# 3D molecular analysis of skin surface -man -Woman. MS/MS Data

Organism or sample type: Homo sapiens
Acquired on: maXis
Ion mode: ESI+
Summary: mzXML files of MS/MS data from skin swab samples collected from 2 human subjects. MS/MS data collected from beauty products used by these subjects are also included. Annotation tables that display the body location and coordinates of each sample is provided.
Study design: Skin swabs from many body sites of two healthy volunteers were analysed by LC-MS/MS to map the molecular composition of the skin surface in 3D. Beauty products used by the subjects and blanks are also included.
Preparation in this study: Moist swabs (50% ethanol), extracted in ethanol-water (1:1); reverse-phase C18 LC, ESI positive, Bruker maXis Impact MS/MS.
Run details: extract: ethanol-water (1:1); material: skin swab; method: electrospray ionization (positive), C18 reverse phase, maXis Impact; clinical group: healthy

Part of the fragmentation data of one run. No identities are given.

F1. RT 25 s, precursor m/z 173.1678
mz:
98.9624, 115.0330, 120.1078, 125.0999, 125.9605, 128.9639, 129.1085, 142.1249, 143.1301, 153.1353, 153.9612, 154.9801, 155.0371, 155.0693, 171.0306
I:
46, 100, 24, 42, 53, 27, 42, 49, 16, 15, 40, 22, 53, 26, 41

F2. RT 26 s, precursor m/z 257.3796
mz:
129.0700, 141.0877, 163.9595, 175.1245, 189.0407, 195.0601, 220.8698
I:
60, 57, 11, 68, 62, 51, 100

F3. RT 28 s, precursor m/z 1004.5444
mz:
255.1202, 303.0873, 374.9132, 540.8597, 598.7938, 721.0642, 757.3129, 772.9937, 797.4988, 802.8121, 806.8482, 807.8998, 816.0873, 818.4537, 828.5375, 857.3292, 882.4168, 890.1116, 913.9317, 918.5695, 943.9673, 944.1400
I:
40, 42, 42, 41, 38, 25, 40, 26, 42, 30, 36, 45, 37, 56, 27, 48, 38, 24, 36, 34, 100, 41

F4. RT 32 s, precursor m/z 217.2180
mz:
110.9707, 120.0620, 127.0751, 128.9842, 132.0987, 135.0792, 144.1364, 159.0641, 164.0718, 173.1056, 174.9917, 177.0045, 189.0491
I:
38, 55, 43, 44, 47, 30, 34, 37, 43, 64, 100, 59, 24

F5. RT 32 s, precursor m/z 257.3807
mz:
110.9770, 153.1230, 166.9747, 193.9032, 195.9060, 199.0938, 199.1135, 199.1472, 213.9256, 214.0016, 214.8320, 219.8835, 221.0327, 225.1147, 237.0323, 239.1477, 255.1904
I:
93, 95, 59, 91, 86, 86, 52, 25, 86, 100, 23, 80, 66, 80, 84, 91, 82

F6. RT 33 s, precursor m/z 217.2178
mz:
80.9547, 130.9986, 142.9539, 155.1039, 172.9719, 173.8707, 175.1640, 175.1903, 176.0209, 182.8872, 192.9869, 215.0914, 215.1410
I:
57, 100, 93, 85, 78, 28, 78, 61, 70, 87, 54, 100, 83

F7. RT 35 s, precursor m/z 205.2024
mz:
78.9550, 94.0390, 118.0694, 126.1189, 130.0756, 142.0441, 143.0728, 148.9730, 158.9962, 159.0916, 159.9536, 160.8129, 167.0105, 167.1340, 183.9891, 186.9532, 188.0353, 188.0704, 188.1690, 189.0435, 199.1834, 203.1372
I:
10, 14, 11, 15, 10, 12, 13, 12, 12, 10, 10, 11, 12, 12, 12, 21, 14, 100, 11, 10, 11, 10

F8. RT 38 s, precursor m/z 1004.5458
mz:
276.1370, 279.0976, 376.9231, 452.9372, 564.0746, 586.3600, 690.5953, 723.0157, 750.1456, 797.1447, 824.0075, 870.6230, 873.6023, 883.2858, 897.7503, 925.9052, 943.9960, 944.9811, 946.0148, 946.9851, 948.2101, 990.5204
I:
41, 56, 32, 39, 45, 5, 19, 41, 5, 27, 49, 10, 39, 12, 40, 29, 100, 46, 33, 20, 19, 14

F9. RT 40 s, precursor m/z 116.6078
mz:
89.0592, 103.2698, 115.0507, 115.0827
I:
73, 100, 33, 78

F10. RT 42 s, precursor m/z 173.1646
mz:
115.9575, 116.9280, 125.0933, 130.9691, 132.0025, 141.9827, 154.9802, 156.9582, 157.9969, 158.1145
I:
62, 82, 75, 53, 100, 68, 65, 62, 82, 58

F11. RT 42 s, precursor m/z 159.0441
mz:
102.9487, 128.9493, 132.9669, 140.0734, 140.9626, 141.9590, 157.0822
I:
42, 52, 45, 32, 24, 50, 100

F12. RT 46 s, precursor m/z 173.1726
mz:
130.9644, 131.0419, 132.1260, 145.9576, 148.0419, 153.0859, 154.0327, 154.0846
I:
100, 73, 35, 37, 85, 81, 96, 62

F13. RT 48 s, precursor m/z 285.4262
mz:
107.0836, 113.0661, 128.9820, 135.1185, 157.0928, 164.1534, 164.9702, 175.2248, 181.9439, 183.0971, 184.8838, 191.9741, 192.9789, 224.8117, 225.1101, 243.9410, 259.0414, 265.2592, 271.1999, 274.0944, 283.1447, 283.2552
I:
71, 57, 84, 100, 31, 86, 100, 97, 10, 59, 100, 43, 88, 59, 43, 76, 43, 69, 76, 40, 60, 59

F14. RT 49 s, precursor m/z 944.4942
mz:
351.1684, 384.2018, 408.8560, 421.8322, 449.0215, 552.7626, 582.8104, 613.9198, 676.8867, 741.9673, 757.5275, 778.7979, 787.8810, 802.7456, 816.7708, 849.8602, 859.9951, 870.7418, 926.0822, 941.4837, 942.3508, 942.3997
I:
62, 71, 56, 52, 67, 67, 92, 69, 62, 69, 98, 60, 65, 77, 56, 71, 69, 52, 81, 71, 100, 90

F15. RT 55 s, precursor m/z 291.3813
mz:
108.0803, 132.0758, 142.1343, 158.9913, 160.1316, 161.1320, 177.0096, 183.9784, 206.0945, 211.0225, 247.0615, 266.0859, 273.2156, 289.1085
I:
57, 15, 61, 47, 100, 61, 35, 70, 39, 70, 57, 49, 84, 53

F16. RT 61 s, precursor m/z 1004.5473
mz:
376.8536, 377.7658, 404.8219, 481.1037, 533.7338, 719.8144, 752.0161, 756.7872, 771.9263, 780.8971, 822.8256, 853.8777, 858.8329, 943.9844, 944.4335, 944.9882, 945.4733, 945.7976
I:
29, 34, 25, 29, 28, 23, 8, 23, 9, 27, 26, 20, 33, 100, 17, 37, 9, 8

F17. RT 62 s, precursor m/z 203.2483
mz:
91.0531, 99.0494, 115.0538, 117.0592, 117.0915, 118.0628, 128.9503, 130.0621, 132.0812, 143.0729, 143.9955, 144.0766, 145.9288, 145.9528, 159.0880, 170.0587, 186.9532, 188.0712, 188.1391
I:
17, 21, 25, 32, 24, 21, 18, 19, 31, 17, 36, 13, 24, 24, 27, 7, 25, 100, 5

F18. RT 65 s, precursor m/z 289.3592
mz:
154.9753, 181.0111, 192.0707, 220.9501, 230.2291, 246.0839, 257.1779, 257.2002, 271.0853, 273.2091, 273.2303
I:
63, 45, 93, 47, 48, 75, 48, 75, 63, 100, 97

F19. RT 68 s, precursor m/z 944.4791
mz:
336.9008, 416.9016, 447.5208, 457.0377, 596.7706, 612.8846, 631.2800, 692.9669, 745.2334, 749.8141, 751.1714, 760.6301, 824.4655, 842.8265, 937.3423
I:
98, 63, 28, 54, 28, 28, 26, 100, 72, 65, 70, 43, 70, 37, 48

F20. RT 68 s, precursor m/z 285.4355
mz:
131.1035, 133.9093, 160.9493, 199.2034, 210.9562, 213.9085, 219.7803, 223.8639, 225.0683, 225.1429, 225.2206, 227.8650, 229.2148, 237.2315, 243.0561, 245.0642, 248.2423, 251.9649, 267.0901, 271.0917, 283.1146, 283.1748
I:
91, 11, 74, 87, 72, 68, 72, 70, 55, 68, 81, 83, 81, 49, 74, 100, 72, 58, 83, 77, 83, 66

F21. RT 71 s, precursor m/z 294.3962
mz:
100.9937, 114.9974, 151.0226, 160.1329, 161.1351, 213.1728, 233.9574, 237.8110, 238.2254, 243.8819, 247.0586, 275.0142, 275.2782
I:
52, 40, 39, 100, 55, 6, 40, 16, 13, 29, 38, 12, 20

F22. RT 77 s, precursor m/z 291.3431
mz:
139.0369, 149.0315, 155.1810, 160.1308, 167.9585, 205.0820, 205.1589, 213.2314, 233.2308, 243.1462, 244.8961, 248.8980, 248.9483, 249.0456, 250.9742, 251.0656, 257.0758, 269.8745, 273.2147, 274.1571, 289.1326, 289.2138
I:
40, 33, 46, 61, 31, 30, 8, 33, 43, 9, 23, 24, 36, 16, 40, 36, 33, 31, 100, 38, 41, 37

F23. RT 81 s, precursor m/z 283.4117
mz:
103.0737, 128.0300, 131.0009, 145.0143, 169.0016, 183.1130, 189.1611, 195.1240, 213.9199, 221.0325, 221.2130, 224.9994, 225.1098, 237.0075, 241.8598, 247.2335, 249.1551, 254.0027, 265.2536, 270.1356, 281.0222, 281.1123
I:
65, 93, 67, 51, 74, 82, 74, 74, 72, 75, 100, 63, 72, 70, 67, 67, 89, 72, 63, 49, 51, 56

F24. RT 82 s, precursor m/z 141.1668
mz:
111.0438, 121.9705, 125.0953, 125.9804
I:
47, 43, 100, 35

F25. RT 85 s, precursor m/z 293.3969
mz:
93.0307, 135.0583, 141.0453, 147.0486, 160.1333, 161.1344, 180.8584, 184.0567, 196.8540, 206.9180, 208.9408, 218.9167, 236.0437, 270.3255, 273.2116, 273.2417, 291.1523
I:
41, 13, 23, 45, 100, 41, 38, 33, 10, 29, 36, 31, 28, 5, 38, 40, 39

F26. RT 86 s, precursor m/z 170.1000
mz:
117.0722, 122.9704, 126.0387, 134.9567, 143.0873, 144.9714, 149.9696, 150.9639, 152.0685, 152.9236, 168.1338
I:
64, 88, 75, 59, 73, 91, 100, 50, 79, 23, 21

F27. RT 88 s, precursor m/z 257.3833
mz:
99.0832, 159.1370, 181.1610, 186.9186, 195.9089, 221.1275, 224.8833, 235.0240, 239.1509, 240.1427, 247.9947
I:
100, 75, 63, 27, 88, 69, 86, 75, 59, 53, 73

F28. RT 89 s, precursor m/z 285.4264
mz:
101.9477, 125.0978, 132.1536, 163.1454, 173.0821, 173.1550, 181.1530, 188.0219, 195.0687, 225.1071, 247.2495, 269.2406, 283.1480
I:
54, 57, 100, 59, 98, 79, 79, 59, 55, 54, 73, 73, 89

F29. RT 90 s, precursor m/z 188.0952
mz:
98.9545, 105.9357, 116.9344, 122.9594, 129.8943, 130.9714, 133.0977, 141.9648, 142.9303, 145.9313, 147.9743, 152.9753, 172.9015
I:
44, 29, 40, 52, 47, 54, 42, 53, 45, 100, 37, 44, 34

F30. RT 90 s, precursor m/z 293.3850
mz:
94.0777, 116.9409, 123.0411, 133.8471, 139.9769, 160.1334, 160.1955, 161.1337, 207.0556, 208.0647, 217.1569, 232.9634, 248.2423, 249.1680, 273.0775, 273.2386, 273.9067
I:
31, 44, 16, 45, 41, 100, 8, 35, 22, 63, 36, 36, 24, 43, 35, 42, 38

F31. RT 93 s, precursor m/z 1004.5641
mz:
298.1026, 303.0945, 303.9854, 304.8394, 357.7953, 409.3347, 518.0831, 542.8666, 622.9102, 633.1274, 720.8297, 815.7128, 844.8493, 878.7920, 889.0797, 893.8205, 902.0129, 943.9903, 944.9722, 945.0326, 945.9941, 970.0809
I:
25, 23, 25, 23, 24, 31, 33, 18, 21, 24, 25, 16, 17, 20, 12, 13, 17, 100, 24, 21, 11, 11

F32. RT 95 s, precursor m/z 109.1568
mz:
89.5069, 98.5121, 106.0279
I:
100, 65, 30

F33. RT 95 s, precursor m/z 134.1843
mz:
95.0219, 113.9635, 114.9611, 115.0256, 116.0346, 124.9887
I:
55, 100, 62, 54, 47, 49

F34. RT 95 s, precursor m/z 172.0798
mz:
130.0077, 130.9600, 152.0047, 154.9677, 156.9706
I:
100, 78, 88, 83, 98

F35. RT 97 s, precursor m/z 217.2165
mz:
100.9916, 125.9872, 144.0861, 154.9948, 161.0830, 170.9940, 174.9534, 174.9902, 175.9364, 178.0011, 183.1022, 183.9082, 184.0080, 199.0178, 205.0560, 215.0874
I:
56, 61, 67, 47, 63, 14, 38, 100, 62, 70, 67, 37, 22, 57, 58, 47

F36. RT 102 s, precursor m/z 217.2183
mz:
114.0625, 118.0342, 126.9874, 131.9613, 144.0789, 146.1595, 156.0792, 158.0392, 158.9711, 159.8353, 169.0326, 170.9705, 174.9849, 176.1634, 176.9380, 184.1024, 187.0951, 194.0027, 195.0128, 196.9878, 200.9396, 209.1132
I:
55, 29, 46, 34, 100, 50, 49, 42, 32, 25, 48, 44, 27, 48, 65, 33, 53, 46, 47, 38, 39, 47

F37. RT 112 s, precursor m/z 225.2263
mz:
97.9672, 104.9610, 111.0943, 113.9690, 116.9773, 135.0259, 141.9551, 142.9610, 173.0217, 180.0724, 182.9650, 183.0296, 186.9556, 203.8440, 216.1316, 223.0903
I:
38, 36, 32, 58, 36, 26, 52, 41, 41, 48, 28, 49, 100, 23, 52, 24

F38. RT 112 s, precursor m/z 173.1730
mz:
95.0858, 106.9909, 120.9052, 126.0385, 128.9864, 154.9750, 158.0042
I:
84, 77, 68, 87, 14, 100, 95

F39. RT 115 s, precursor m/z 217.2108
mz:
120.8523, 122.9878, 144.0835, 145.0860, 146.8626, 154.9847, 156.1089, 175.8755, 183.0996, 197.1329, 198.0783, 201.1143
I:
38, 36, 100, 31, 20, 32, 27, 31, 32, 31, 42, 34

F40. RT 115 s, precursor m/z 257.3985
mz:
107.0834, 111.0396, 115.0697, 139.9648, 154.9104, 173.1576, 175.0190, 197.0742, 197.1301, 211.0540, 219.1990, 234.9440, 241.1205, 243.0462, 255.2311
I:
53, 52, 42, 52, 62, 55, 43, 100, 40, 51, 31, 53, 49, 14, 43

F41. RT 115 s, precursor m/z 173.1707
mz:
80.9546, 96.8575, 112.0736, 132.0092, 140.1037, 151.0540, 155.1086, 157.9965
I:
83, 44, 98, 92, 47, 58, 100, 70

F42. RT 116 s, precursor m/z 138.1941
mz:
95.9686, 117.0397, 121.0340, 122.0365
I:
59, 100, 87, 87

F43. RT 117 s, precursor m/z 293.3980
mz:
98.1051, 123.0473, 124.0516, 127.0346, 139.0388, 143.9357, 160.1323, 160.1550, 161.1368, 165.0518, 177.0070, 196.9265, 199.0964, 203.9463, 211.1439, 212.9955, 215.1790, 231.0809, 273.2350, 274.0842, 274.2160, 291.0817
I:
21, 19, 19, 19, 73, 21, 100, 27, 39, 32, 19, 18, 20, 18, 20, 22, 24, 21, 27, 23, 18, 23

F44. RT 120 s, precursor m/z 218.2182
mz:
114.9845, 131.0008, 144.0780, 174.9980, 175.9997, 186.9998, 190.1174, 192.2413, 192.9979, 193.0671
I:
60, 56, 100, 63, 68, 47, 36, 25, 37, 66

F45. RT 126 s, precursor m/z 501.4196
mz:
194.0500, 223.0251, 235.0940, 242.2006, 253.0145, 274.1898, 275.0109, 309.2080, 362.9930, 379.0860, 379.1170, 385.0522, 390.9431, 392.4080, 415.2779, 417.0558, 429.1129, 435.9991, 441.2833, 450.0583, 481.2612, 498.2759
I:
82, 79, 72, 82, 77, 74, 68, 72, 81, 60, 60, 89, 100, 75, 79, 79, 75, 74, 63, 63, 68, 65

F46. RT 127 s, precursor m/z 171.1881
mz:
88.0163, 111.0083, 116.9730, 127.0323, 127.9580, 131.9317, 134.9403, 150.0191
I:
59, 59, 75, 76, 44, 55, 100, 59

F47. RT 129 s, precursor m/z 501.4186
mz:
140.0614, 154.0894, 209.1362, 221.0324, 241.1269, 303.1287, 318.0238, 319.0395, 337.1888, 354.1870, 361.9356, 367.0945, 370.6945, 371.1659, 372.9660, 393.4092, 431.0022, 432.0604, 432.9998, 433.0660, 480.4969, 498.2485
I:
77, 73, 72, 62, 64, 64, 80, 75, 69, 70, 66, 61, 62, 64, 61, 70, 69, 100, 80, 70, 69, 77

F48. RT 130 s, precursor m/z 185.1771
mz:
97.9686, 98.9655, 99.0592, 111.0480, 125.0552, 125.9803, 139.0389, 141.9603, 141.9776, 142.9632, 144.9615, 145.9333, 145.9574, 146.1113, 154.0746, 155.0715, 159.9711, 169.0894, 183.1075
I:
91, 41, 44, 79, 20, 49, 49, 100, 19, 42, 35, 38, 46, 37, 59, 35, 35, 11, 39

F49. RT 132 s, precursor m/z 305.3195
mz:
94.0389, 109.0857, 113.0107, 137.0574, 139.0458, 139.0610, 141.0686, 147.0748, 150.9757, 153.0709, 154.0843, 180.0507, 181.0641, 206.0484, 223.0542, 241.0555, 245.0728, 246.9391, 261.0686, 273.0996, 300.9981, 303.1699
I:
14, 12, 3, 100, 19, 10, 8, 13, 14, 17, 18, 20, 17, 9, 21, 17, 15, 16, 27, 16, 16, 13

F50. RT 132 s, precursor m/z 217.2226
mz:
96.9103, 100.9914, 164.9799, 172.9952, 187.1738, 187.2255, 196.9261, 199.0259, 199.0708, 200.9139
I:
64, 91, 100, 74, 28, 47, 65, 57, 59, 64

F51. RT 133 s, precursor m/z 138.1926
mz:
95.9802
I:
100

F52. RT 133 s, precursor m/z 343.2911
mz:
95.0101, 98.9781, 123.0099, 123.0541, 137.0238, 154.9254, 185.0920, 186.1188, 193.0504, 193.1361, 201.1201, 214.1119, 214.9279, 227.8796, 233.9236, 271.9634, 272.3047, 283.2614, 297.9991, 300.0429, 302.0142, 308.9557
I:
30, 47, 52, 32, 42, 51, 51, 44, 100, 14, 52, 38, 40, 35, 45, 10, 16, 32, 60, 33, 35, 30

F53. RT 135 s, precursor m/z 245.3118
mz:
95.0470, 100.9875, 131.9362, 145.0910, 151.0151, 153.0957, 160.1122, 170.9732, 180.1018, 180.1845, 185.1407, 187.0189, 201.0496, 204.0087, 207.1298, 214.0858, 214.1178, 234.9992, 243.0837
I:
71, 87, 60, 86, 57, 67, 78, 100, 70, 10, 78, 52, 75, 65, 70, 97, 68, 67, 65

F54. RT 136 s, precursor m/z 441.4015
mz:
104.0679, 129.1037, 158.0566, 191.9598, 203.0235, 211.0453, 243.0803, 265.1192, 309.1060, 339.2012, 341.2345, 349.0230, 355.1761, 371.1158, 396.2359, 396.9452, 397.1870, 439.1657, 439.3909
I:
61, 100, 61, 87, 79, 68, 90, 60, 42, 44, 73, 60, 73, 40, 63, 44, 52, 50, 58

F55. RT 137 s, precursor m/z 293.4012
mz:
81.9369, 124.9862, 143.1274, 156.9628, 160.1347, 162.8173, 163.1145, 190.8037, 197.1301, 207.9752, 214.1147, 220.0040, 234.0415, 235.2003, 240.9476, 255.0977, 272.8763, 273.2132, 273.9949, 274.2196, 276.1797, 288.1346
I:
34, 25, 20, 32, 100, 23, 23, 37, 26, 33, 24, 46, 18, 26, 24, 29, 46, 33, 35, 37, 29, 37

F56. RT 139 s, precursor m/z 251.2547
mz:
112.0273, 167.0671, 168.9809, 193.0864, 205.0388, 205.1015, 205.9401, 207.0238, 211.0079, 211.0860, 211.9686, 214.2576, 218.1693, 220.0632, 222.0068, 224.1760, 229.0828, 232.0736, 233.0936, 235.1121
I:
82, 71, 78, 58, 42, 65, 55, 76, 100, 53, 80, 38, 76, 75, 20, 80, 73, 93, 80, 62

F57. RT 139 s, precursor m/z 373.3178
mz:
166.0861, 184.7997, 184.8348, 185.1623, 214.9834, 223.0219, 250.9264, 294.7723, 303.1981, 311.0929, 311.9042, 326.0579, 327.0468, 355.1238
I:
26, 35, 46, 25, 100, 61, 65, 40, 88, 58, 65, 70, 56, 67

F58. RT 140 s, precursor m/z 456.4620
mz:
81.0604, 110.0773, 120.9530, 156.9704, 175.1165, 210.8837, 237.1208, 251.1250, 252.1066, 270.0701, 292.0933, 301.1746, 306.0458, 342.9977, 362.1363, 363.9713, 364.0510, 409.8979, 453.2420, 454.0260, 454.2338
I:
8, 77, 41, 64, 77, 70, 61, 80, 53, 61, 61, 68, 44, 55, 82, 39, 77, 44, 68, 100, 30

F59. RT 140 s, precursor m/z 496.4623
mz:
125.0665, 127.0413, 139.0437, 152.0488, 157.0453, 177.1526, 183.0726, 185.0798, 186.0803, 205.0560, 209.0783, 217.0188, 221.0148, 227.0921, 243.0899, 315.0891, 337.2146, 345.0609, 347.1291, 352.1082, 386.1068, 407.1593
I:
39, 39, 31, 37, 30, 29, 44, 100, 25, 34, 39, 26, 30, 29, 35, 37, 27, 32, 31, 42, 40, 42

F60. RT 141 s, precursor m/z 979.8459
mz:
211.8876, 317.1269, 341.0511, 350.1395, 351.1306, 370.1318, 426.9637, 443.0486, 443.5388, 493.0791, 501.1569, 502.1567, 580.1082, 656.6119, 732.1183, 732.8831, 764.8717, 817.3894, 828.1423, 838.7176, 881.6367, 930.3849
I:
11, 13, 13, 14, 12, 13, 13, 15, 16, 9, 100, 11, 12, 13, 12, 13, 15, 13, 13, 11, 9, 22
